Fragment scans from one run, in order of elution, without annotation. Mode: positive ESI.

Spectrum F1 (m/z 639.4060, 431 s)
79.017:4 145.083:4 164.922:4 200.095:4 262.132:6 271.146:4 273.015:4 301.140:9 305.220:5 316.955:4 327.225:5 351.966:4 356.189:4 381.126:4 462.318:4 509.801:4 602.012:8 639.407:100

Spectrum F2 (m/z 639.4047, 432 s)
113.024:9 145.105:8 152.999:8 301.053:10 301.138:21 304.100:7 315.894:9 316.173:9 317.967:8 359.201:8 365.128:8 395.883:8 428.839:9 459.936:8 501.287:7 517.998:8 518.813:7 639.405:100

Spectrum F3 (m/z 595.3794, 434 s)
96.043:9 126.966:10 158.975:10 171.067:9 171.990:10 258.931:10 276.907:9 291.181:9 295.249:9 301.148:13 308.916:9 314.216:10 325.244:10 330.383:10 331.208:10 468.910:9 593.694:9 595.378:100

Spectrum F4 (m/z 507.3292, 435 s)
135.028:6 139.079:7 151.085:6 163.079:6 256.256:6 263.095:7 306.935:6 327.225:7 334.398:7 339.906:6 366.824:6 380.887:7 382.359:8 413.994:6 421.219:12 437.116:6 504.170:7 507.330:100

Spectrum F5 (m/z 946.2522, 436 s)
100.085:11 135.169:6 292.968:7 323.251:7 323.289:7 325.234:45 326.236:19 570.761:7 596.735:6 609.883:6 616.045:7 621.350:6 644.012:100 645.012:13 646.032:7 681.787:7 696.739:7 746.722:10

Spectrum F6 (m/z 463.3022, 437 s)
90.981:11 164.017:12 171.064:12 198.905:11 233.119:12 256.880:11 269.065:12 290.903:11 291.141:12 326.241:13 338.837:11 343.839:13 345.252:12 366.999:11 367.799:11 418.923:11 440.146:12 463.300:100

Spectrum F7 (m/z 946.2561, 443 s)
155.098:10 294.017:12 321.240:11 323.220:12 323.255:73 324.253:14 325.153:10 325.236:90 343.211:12 345.201:13 345.241:63 516.804:10 644.011:100 645.017:16 645.492:12 646.160:11 782.619:11 806.624:11

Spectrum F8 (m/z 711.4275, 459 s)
142.946:7 164.934:8 206.095:7 243.081:7 394.890:7 405.079:7 412.923:7 437.257:9 453.127:6 482.851:7 483.100:6 509.388:7 522.146:7 576.802:7 586.701:7 655.567:7 666.751:8 711.428:100

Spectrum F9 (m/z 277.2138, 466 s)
82.965:8 91.054:11 105.069:21 109.066:12 121.027:9 124.082:9 149.024:100 150.027:8 150.116:9 177.925:9 192.092:8 193.097:8 196.914:9 202.080:10 203.084:16 205.106:10 261.916:12 275.278:9

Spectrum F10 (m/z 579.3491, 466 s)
120.983:9 159.004:10 184.081:9 218.940:11 231.846:11 260.053:10 291.158:11 297.247:11 301.138:29 303.122:9 327.182:10 365.105:11 403.185:9 461.877:9 538.174:9 541.731:9 576.414:17 579.349:100

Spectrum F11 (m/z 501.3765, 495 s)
121.108:8 131.073:7 158.967:8 237.173:7 249.178:8 251.165:7 279.005:8 279.989:7 288.778:7 299.152:7 301.930:8 307.932:7 334.166:7 337.218:7 469.345:8 493.829:7 499.289:7 501.373:100

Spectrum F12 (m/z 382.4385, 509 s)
109.105:9 118.982:9 122.130:7 174.904:7 181.017:9 194.195:8 205.029:7 207.121:10 212.233:8 214.252:20 216.256:8 217.006:7 265.034:7 278.222:8 318.145:10 324.331:11 331.225:8 382.440:100

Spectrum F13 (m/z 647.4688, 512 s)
184.884:12 193.072:9 229.037:11 234.950:9 237.023:8 240.917:9 254.202:9 283.088:9 316.923:9 322.857:9 366.139:9 391.080:10 396.290:9 447.189:11 546.777:9 553.107:8 644.015:23 647.468:100

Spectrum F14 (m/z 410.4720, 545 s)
82.065:9 107.968:8 141.072:8 149.909:10 162.905:10 163.002:10 169.979:8 187.011:8 197.992:8 211.105:7 213.989:7 224.106:8 250.177:13 267.173:7 273.139:8 296.104:9 318.677:7 410.470:100

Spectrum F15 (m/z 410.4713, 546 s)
95.087:9 116.970:9 121.099:9 167.140:7 173.007:9 174.990:8 192.082:7 199.028:7 205.132:10 212.242:8 214.254:7 215.252:11 240.192:9 243.284:11 270.323:7 286.092:7 313.682:9 410.470:100

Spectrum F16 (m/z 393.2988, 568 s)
80.948:4 121.028:3 149.024:100 150.028:13 151.024:3 158.968:3 158.995:4 163.073:4 180.940:4 183.072:4 206.117:5 209.082:3 223.072:4 349.233:4 379.269:4 391.183:3 391.248:5 393.299:22

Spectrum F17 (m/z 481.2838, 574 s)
115.966:8 133.026:8 162.906:9 163.157:8 184.893:9 190.951:9 208.890:8 228.240:8 240.897:9 253.078:8 349.278:8 351.230:13 369.162:8 409.211:8 421.314:9 432.362:10 437.228:9 481.283:100

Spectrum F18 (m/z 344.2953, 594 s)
121.036:6 124.110:7 133.097:6 141.065:8 149.134:7 149.955:6 156.147:8 172.129:6 188.124:7 199.110:6 209.112:6 217.193:7 274.142:8 297.162:6 328.259:6 329.270:13 330.271:7 344.294:100

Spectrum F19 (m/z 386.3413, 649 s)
80.946:8 89.949:8 90.981:9 153.091:10 157.036:7 157.096:7 163.007:8 189.020:7 193.010:6 211.069:6 252.169:6 287.159:7 324.374:6 343.225:7 359.345:8 384.334:7 384.455:7 386.343:100

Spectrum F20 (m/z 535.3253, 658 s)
107.967:15 145.902:11 155.062:10 162.998:11 183.064:11 186.059:13 203.071:17 205.088:11 231.100:11 257.271:10 282.037:10 318.800:10 325.204:10 343.225:12 477.176:10 489.821:10 532.363:10 535.326:100

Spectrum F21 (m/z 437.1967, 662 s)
109.112:9 120.838:9 135.001:14 146.982:9 159.116:9 163.005:22 189.035:8 229.120:10 255.062:17 263.010:9 273.024:10 325.210:9 346.283:9 355.259:9 371.253:9 391.123:9 394.235:9 437.197:100

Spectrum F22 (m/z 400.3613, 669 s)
116.074:5 123.086:6 130.070:9 137.058:5 163.009:5 221.012:5 233.081:6 284.259:5 299.228:5 325.139:6 330.249:6 333.174:6 341.252:5 343.226:9 370.316:9 384.329:12 384.403:6 400.360:100

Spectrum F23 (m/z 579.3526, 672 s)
173.053:12 177.109:12 184.113:12 184.993:13 193.007:12 202.159:12 208.054:12 211.036:12 255.066:11 278.919:13 327.235:17 345.197:12 373.237:12 461.892:11 532.203:11 532.354:11 577.409:12 579.360:100

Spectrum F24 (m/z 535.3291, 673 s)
90.980:9 148.983:9 184.027:9 184.891:15 195.005:8 196.972:9 215.016:8 231.026:9 260.137:10 267.050:8 291.239:10 301.216:13 343.224:17 347.117:8 389.180:9 404.121:8 475.395:8 535.331:100

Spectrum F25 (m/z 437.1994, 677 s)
147.039:14 158.891:12 159.007:10 160.988:11 163.001:18 214.250:11 231.061:10 255.050:11 270.318:15 298.112:14 301.050:12 301.178:15 325.213:17 327.228:11 353.187:11 393.231:11 435.340:16 437.199:100

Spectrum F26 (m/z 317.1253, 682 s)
107.085:10 109.102:13 135.922:11 136.928:10 142.070:10 177.127:13 181.073:12 184.062:11 184.896:12 193.161:11 204.003:10 212.115:11 213.097:12 235.857:10 247.215:10 259.106:11 315.181:14 317.122:100

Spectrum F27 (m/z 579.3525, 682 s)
90.980:18 104.991:13 179.067:12 188.927:12 228.977:14 230.085:14 231.098:14 237.118:14 251.017:13 255.100:14 327.228:31 344.231:23 366.982:12 397.314:14 398.940:16 570.938:13 576.422:13 579.357:100

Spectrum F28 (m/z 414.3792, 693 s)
90.980:10 121.068:8 162.148:7 198.068:9 214.164:7 221.010:8 230.155:7 271.137:7 299.190:11 300.165:7 309.169:8 311.105:7 327.228:9 357.165:9 369.229:7 371.192:10 374.203:7 414.379:100

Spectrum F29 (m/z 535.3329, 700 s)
158.965:9 167.974:13 199.012:10 255.059:9 275.023:9 285.072:9 288.878:9 341.141:10 368.156:9 400.268:9 442.773:9 449.221:10 466.277:13 477.835:9 479.828:10 501.126:9 532.378:12 535.332:100

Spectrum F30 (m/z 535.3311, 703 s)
184.891:11 255.015:11 261.156:9 270.869:10 303.228:12 312.172:15 323.180:11 342.975:9 343.228:12 364.789:10 399.194:10 401.267:11 435.259:10 475.385:13 509.308:9 533.224:10 533.337:9 535.334:100

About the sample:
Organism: Homo sapiens
MS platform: maXis
Preparation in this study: Breast milk extracted with different solvents; C18 reversed-phase UHPLC, Bruker maXis Impact, positive mode LC-MS/MS.
Sample: dilution factor: 100; material: breast milk; method: C18 RP-UHPLC, positive mode, maXis Impact
Study: Breast Milk metabolomics - Solvent Screen
